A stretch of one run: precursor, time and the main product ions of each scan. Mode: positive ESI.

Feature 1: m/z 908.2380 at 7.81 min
223.064 2
266.999 2
281.050 5
297.084 3
341.018 6
355.070 18
371.102 21
429.088 10
445.119 16
503.103 1
519.141 2
521.119 1
850.669 4
908.238 100

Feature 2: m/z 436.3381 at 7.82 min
57.073 3
113.136 5
149.023 54
167.033 18
261.144 12
279.160 10
310.193 2
352.253 1
391.286 58
419.309 11
436.340 100

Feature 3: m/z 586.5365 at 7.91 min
313.274 16
369.350 3
551.501 100
569.438 3
569.514 3
586.528 24

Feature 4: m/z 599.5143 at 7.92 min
59.063 16
231.098 4
313.271 1
326.276 1
564.497 1
564.508 2
582.527 1
599.514 100

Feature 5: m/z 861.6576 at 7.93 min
184.073 10
185.076 3
678.619 4
764.590 4
802.114 2
802.594 7
802.685 12
803.689 78
823.667 11
831.644 8
861.664 100

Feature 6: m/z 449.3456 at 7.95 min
59.063 100
162.942 2
350.339 10
407.173 5
411.320 4
419.809 3
420.313 10
420.330 7

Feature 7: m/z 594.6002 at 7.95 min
224.237 3
236.237 30
254.249 4
264.269 18
282.280 2
546.562 3
558.556 12
576.570 100

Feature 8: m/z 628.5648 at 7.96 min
88.078 2
88.114 10
147.118 2
264.275 1
290.273 2
339.292 4
429.367 1
439.358 2
523.451 1
610.603 10
611.436 2
611.487 1
611.515 1
628.563 100

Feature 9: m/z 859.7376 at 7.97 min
184.073 19
640.589 2
758.568 5
764.593 3
786.601 2
800.521 3
801.683 100
823.667 3

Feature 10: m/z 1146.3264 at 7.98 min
221.084 2
266.999 2
281.052 7
341.019 7
355.070 22
371.101 25
429.089 22
445.121 20
503.107 9
519.140 4
577.127 3
1095.255 3
1111.289 26
1146.324 100

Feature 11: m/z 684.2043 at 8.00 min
147.066 6
207.033 11
221.085 20
267.000 9
281.052 14
295.104 6
341.018 46
355.071 44
400.987 9
429.089 83
445.121 3
475.006 4
489.056 5
684.201 100

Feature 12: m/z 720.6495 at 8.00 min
83.088 1
100.113 31
321.213 1
322.214 1
369.352 1
370.351 1
428.364 1
579.537 5
603.592 3
621.601 1
660.494 3
720.650 100

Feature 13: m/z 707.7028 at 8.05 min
88.113 27
262.254 3
278.283 1
370.350 1
584.582 2
590.571 2
592.573 1
602.585 20
608.596 1
620.577 2
620.601 6
630.615 1
690.565 1
707.697 100

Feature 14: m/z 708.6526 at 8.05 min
88.077 5
88.113 79
89.117 4
262.253 4
495.265 4
551.333 8
591.593 8
593.506 4
603.580 35
607.388 12
621.596 16
663.453 23
664.582 3
708.649 100

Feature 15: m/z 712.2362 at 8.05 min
125.129 1
189.163 1
233.226 1
281.052 1
327.219 2
369.319 2
369.351 23
439.339 5
439.355 2
695.558 3
712.232 100

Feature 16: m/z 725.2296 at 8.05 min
59.064 13
335.127 12
413.268 5
542.506 4
626.607 6
643.528 33
643.568 4
665.447 7
665.524 2
666.471 5
666.483 3
725.222 100

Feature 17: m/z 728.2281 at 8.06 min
59.066 12
337.268 8
643.526 93
643.577 13
710.635 3
728.236 100

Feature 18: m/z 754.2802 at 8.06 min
88.114 34
133.984 12
339.286 19
369.359 15
481.382 92
549.489 18
571.488 19
577.498 13
577.535 25
669.610 30
696.589 55
719.622 100
737.603 21
754.289 14

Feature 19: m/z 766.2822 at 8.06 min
100.112 32
184.073 32
264.271 13
308.290 12
492.365 30
492.395 21
493.381 67
577.495 18
577.517 16
625.515 10
679.479 14
707.508 11
748.601 15
766.279 100

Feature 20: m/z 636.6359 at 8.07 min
59.063 6
252.271 3
264.270 25
282.279 4
337.275 4
339.292 5
430.382 5
600.616 5
601.519 10
618.619 100
636.638 82

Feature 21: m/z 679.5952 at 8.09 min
59.063 22
262.254 1
369.349 2
380.294 1
381.294 2
382.304 3
383.326 2
462.361 2
581.523 2
602.586 3
603.587 3
621.596 1
677.505 2
679.591 100

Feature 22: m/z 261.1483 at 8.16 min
98.976 100
99.977 26
139.994 9
140.003 15
141.002 29
141.041 32
158.994 37
159.030 39
160.036 34
201.061 33
201.099 18
219.059 11
244.127 12
244.149 12

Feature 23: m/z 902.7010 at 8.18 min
184.073 11
815.699 24
843.613 3
844.676 1
867.707 1
902.697 100

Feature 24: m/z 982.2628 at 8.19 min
223.063 1
266.998 2
281.050 5
297.083 2
341.018 5
355.070 18
371.101 22
415.037 1
429.088 9
445.120 15
503.106 2
519.138 3
595.137 1
982.255 100

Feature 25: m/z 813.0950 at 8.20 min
184.073 100
278.291 15
341.300 6
614.635 14
632.610 22
632.633 6
788.592 23
788.667 9
794.688 35
794.700 6
795.662 17
809.631 6
810.571 12
810.652 6

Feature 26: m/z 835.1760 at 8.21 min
361.275 3
362.278 2
474.370 3
475.372 2
614.625 2
615.625 2
632.631 3
633.629 2
652.591 1
694.622 2
776.589 2
805.632 5
832.513 1
835.173 100

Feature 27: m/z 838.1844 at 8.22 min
654.615 68
655.619 27
778.608 100
779.610 59
838.184 33

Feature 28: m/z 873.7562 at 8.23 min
184.073 14
786.601 6
815.697 100

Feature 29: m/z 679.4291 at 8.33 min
262.254 11
455.178 7
511.244 73
567.307 29
581.542 6
598.592 3
616.601 36
623.354 15
623.380 19
634.609 12
643.613 4
644.580 6
661.633 9
679.433 100

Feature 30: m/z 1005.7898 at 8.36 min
280.263 6
282.279 27
308.295 31
310.313 3
583.511 16
609.523 15
611.538 4
720.499 3
722.511 5
748.519 7
904.724 3
988.773 100
1005.793 41

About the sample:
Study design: Plasma untargeted metabolomics and lipidomics of scleroderma patients at low or high risk of pulmonary arterial hypertension (PAH) compared with healthy controls. High-risk patients underwent catheterization and were classed as normal, borderline or PAH. Blood was drawn at rest and at peak exercise.
This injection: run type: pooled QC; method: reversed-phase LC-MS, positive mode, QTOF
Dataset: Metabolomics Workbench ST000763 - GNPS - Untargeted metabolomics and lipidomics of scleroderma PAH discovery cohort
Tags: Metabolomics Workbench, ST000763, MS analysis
